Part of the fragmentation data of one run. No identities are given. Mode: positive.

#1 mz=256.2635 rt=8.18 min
1) 74.884; 12
2) 111.150; 2
3) 115.963; 20
4) 120.985; 17
5) 135.970; 16
6) 137.982; 13
7) 139.148; 17
8) 140.066; 15
9) 141.186; 18
10) 141.974; 10
11) 173.972; 11
12) 190.081; 7
13) 225.240; 16
14) 230.247; 2
15) 239.135; 18
16) 256.266; 100

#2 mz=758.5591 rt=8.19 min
1) 125.135; 67
2) 169.191; 37
3) 175.093; 54
4) 184.891; 39
5) 187.108; 44
6) 193.849; 36
7) 219.940; 41
8) 251.055; 57
9) 263.144; 38
10) 277.180; 42
11) 285.277; 42
12) 293.202; 58
13) 314.848; 45
14) 351.177; 46
15) 374.242; 51
16) 388.842; 36
17) 447.179; 53
18) 528.979; 40
19) 529.381; 40
20) 549.264; 38
21) 561.129; 43
22) 565.389; 37
23) 588.388; 39
24) 589.295; 32
25) 661.463; 39
26) 679.753; 70
27) 687.461; 38
28) 699.507; 47
29) 731.317; 39
30) 736.439; 68
31) 739.360; 35
32) 739.517; 42
33) 754.567; 36
34) 756.507; 60
35) 756.562; 33
36) 758.567; 100

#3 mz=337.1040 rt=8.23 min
1) 80.951; 40
2) 127.044; 41
3) 139.984; 20
4) 162.910; 46
5) 169.866; 40
6) 223.968; 20
7) 224.116; 26
8) 250.306; 24
9) 276.869; 38
10) 278.214; 13
11) 291.275; 30
12) 319.291; 28
13) 320.343; 70
14) 335.163; 38
15) 335.232; 34
16) 337.107; 100

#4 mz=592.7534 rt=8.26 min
1) 89.060; 66
2) 133.086; 45
3) 148.933; 41
4) 157.191; 40
5) 167.175; 53
6) 177.111; 100
7) 197.224; 48
8) 210.114; 54
9) 232.124; 48
10) 236.836; 43
11) 237.145; 57
12) 243.146; 63
13) 253.284; 58
14) 257.818; 58
15) 270.221; 50
16) 279.186; 47
17) 300.205; 53
18) 306.203; 49
19) 309.192; 48
20) 333.186; 53
21) 342.702; 51
22) 350.876; 44
23) 362.821; 42
24) 375.216; 41
25) 380.782; 47
26) 388.952; 64
27) 426.735; 61
28) 432.293; 63
29) 455.240; 56
30) 476.048; 47
31) 516.300; 61
32) 585.272; 46
33) 587.073; 60
34) 587.424; 53
35) 589.059; 42
36) 589.416; 66

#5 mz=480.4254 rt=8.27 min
1) 89.062; 15
2) 92.021; 5
3) 98.988; 4
4) 117.089; 6
5) 123.078; 4
6) 133.086; 11
7) 141.160; 4
8) 177.113; 10
9) 195.069; 4
10) 195.127; 6
11) 196.131; 4
12) 213.124; 5
13) 221.142; 4
14) 222.133; 5
15) 239.150; 17
16) 240.145; 4
17) 262.162; 5
18) 288.267; 4
19) 310.833; 4
20) 313.310; 6
21) 314.308; 5
22) 327.751; 4
23) 341.165; 5
24) 415.793; 4
25) 419.371; 4
26) 424.202; 6
27) 435.270; 5
28) 445.365; 5
29) 461.370; 4
30) 463.399; 100
31) 463.690; 4
32) 464.403; 22
33) 465.365; 7
34) 465.404; 9
35) 466.395; 4
36) 480.424; 24

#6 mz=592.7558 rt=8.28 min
1) 117.092; 84
2) 133.092; 76
3) 142.090; 96
4) 184.891; 75
5) 187.136; 99
6) 189.165; 91
7) 213.162; 54
8) 216.967; 81
9) 242.855; 66
10) 243.149; 99
11) 243.946; 60
12) 252.876; 72
13) 258.115; 100
14) 265.166; 94
15) 285.227; 63
16) 293.175; 78
17) 322.868; 57
18) 324.180; 87
19) 331.201; 82
20) 376.260; 75
21) 397.256; 71
22) 406.847; 69
23) 453.130; 57
24) 453.346; 65
25) 465.314; 84
26) 494.815; 69
27) 524.677; 57
28) 543.396; 79
29) 544.722; 65
30) 552.367; 59
31) 563.175; 57
32) 576.782; 56
33) 586.743; 82
34) 588.393; 82
35) 589.059; 60
36) 590.444; 59

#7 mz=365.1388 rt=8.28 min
1) 95.084; 88
2) 149.028; 100
3) 158.965; 82
4) 165.128; 87
5) 174.991; 87
6) 184.883; 67
7) 184.902; 82
8) 194.121; 10
9) 206.842; 83
10) 217.043; 52
11) 230.875; 67
12) 262.896; 48
13) 275.053; 78
14) 284.298; 35
15) 296.004; 92
16) 326.830; 85
17) 345.058; 88
18) 347.318; 85
19) 348.912; 40

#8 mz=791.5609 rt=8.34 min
1) 77.912; 23
2) 126.136; 20
3) 133.085; 50
4) 155.101; 34
5) 169.191; 24
6) 175.097; 28
7) 178.115; 28
8) 189.017; 20
9) 199.127; 24
10) 226.953; 24
11) 240.133; 21
12) 242.845; 24
13) 260.734; 21
14) 283.270; 32
15) 284.174; 26
16) 286.824; 22
17) 311.254; 20
18) 312.290; 21
19) 333.201; 26
20) 352.225; 26
21) 377.808; 28
22) 383.327; 26
23) 385.377; 21
24) 389.238; 26
25) 416.259; 24
26) 447.335; 26
27) 539.709; 37
28) 549.484; 28
29) 625.224; 21
30) 664.068; 21
31) 709.951; 24
32) 757.498; 20
33) 783.039; 43
34) 783.553; 37
35) 789.335; 28
36) 791.557; 100

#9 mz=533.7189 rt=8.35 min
1) 89.057; 35
2) 99.117; 34
3) 107.967; 35
4) 117.094; 35
5) 124.079; 46
6) 133.084; 68
7) 177.109; 82
8) 195.102; 33
9) 199.124; 42
10) 207.068; 35
11) 226.953; 39
12) 228.759; 40
13) 229.213; 41
14) 231.125; 43
15) 243.940; 38
16) 254.154; 54
17) 277.978; 34
18) 309.223; 40
19) 323.060; 33
20) 341.342; 38
21) 344.209; 41
22) 358.276; 100
23) 362.238; 35
24) 384.795; 33
25) 385.363; 43
26) 459.287; 42
27) 498.377; 35
28) 498.701; 38
29) 505.798; 35
30) 515.383; 48
31) 525.280; 34
32) 528.431; 62
33) 528.710; 58
34) 529.687; 35
35) 530.402; 36
36) 531.350; 35

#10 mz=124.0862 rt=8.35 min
1) 83.059; 16
2) 124.087; 100

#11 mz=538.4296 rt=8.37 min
1) 74.904; 36
2) 89.058; 36
3) 121.099; 25
4) 131.077; 40
5) 133.090; 35
6) 149.074; 30
7) 172.016; 26
8) 175.135; 28
9) 177.108; 23
10) 188.108; 38
11) 203.187; 30
12) 216.127; 22
13) 216.928; 30
14) 227.249; 43
15) 237.228; 24
16) 239.149; 33
17) 243.154; 35
18) 273.190; 47
19) 327.848; 36
20) 334.777; 29
21) 336.762; 26
22) 353.842; 35
23) 363.290; 36
24) 364.883; 24
25) 373.166; 30
26) 377.213; 33
27) 401.806; 34
28) 409.722; 44
29) 455.324; 26
30) 507.426; 23
31) 521.380; 31
32) 521.446; 27
33) 522.440; 31
34) 536.361; 35
35) 536.904; 28
36) 538.433; 100

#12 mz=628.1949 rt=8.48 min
1) 133.092; 29
2) 140.064; 25
3) 164.041; 28
4) 177.116; 26
5) 209.161; 37
6) 223.063; 81
7) 225.043; 28
8) 226.039; 27
9) 226.961; 26
10) 243.168; 48
11) 251.944; 26
12) 283.210; 30
13) 285.003; 25
14) 288.007; 27
15) 297.243; 31
16) 297.874; 37
17) 299.066; 44
18) 301.059; 29
19) 327.204; 35
20) 334.265; 35
21) 351.226; 38
22) 353.267; 25
23) 356.076; 28
24) 357.077; 25
25) 371.104; 67
26) 371.149; 26
27) 372.105; 100
28) 421.834; 25
29) 434.164; 33
30) 445.189; 26
31) 472.282; 25
32) 546.854; 28
33) 591.430; 52
34) 607.443; 29
35) 616.911; 29
36) 626.656; 27

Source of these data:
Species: Homo sapiens
Instrument: maXis
Study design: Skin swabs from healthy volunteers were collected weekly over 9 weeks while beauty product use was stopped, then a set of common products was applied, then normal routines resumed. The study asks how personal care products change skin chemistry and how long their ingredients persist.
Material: skin swab, Face
Time: week 9
Method: C18 positive ESI, maXis Q-TOF
Clinical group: healthy
Treatment: personal products resumed
Project: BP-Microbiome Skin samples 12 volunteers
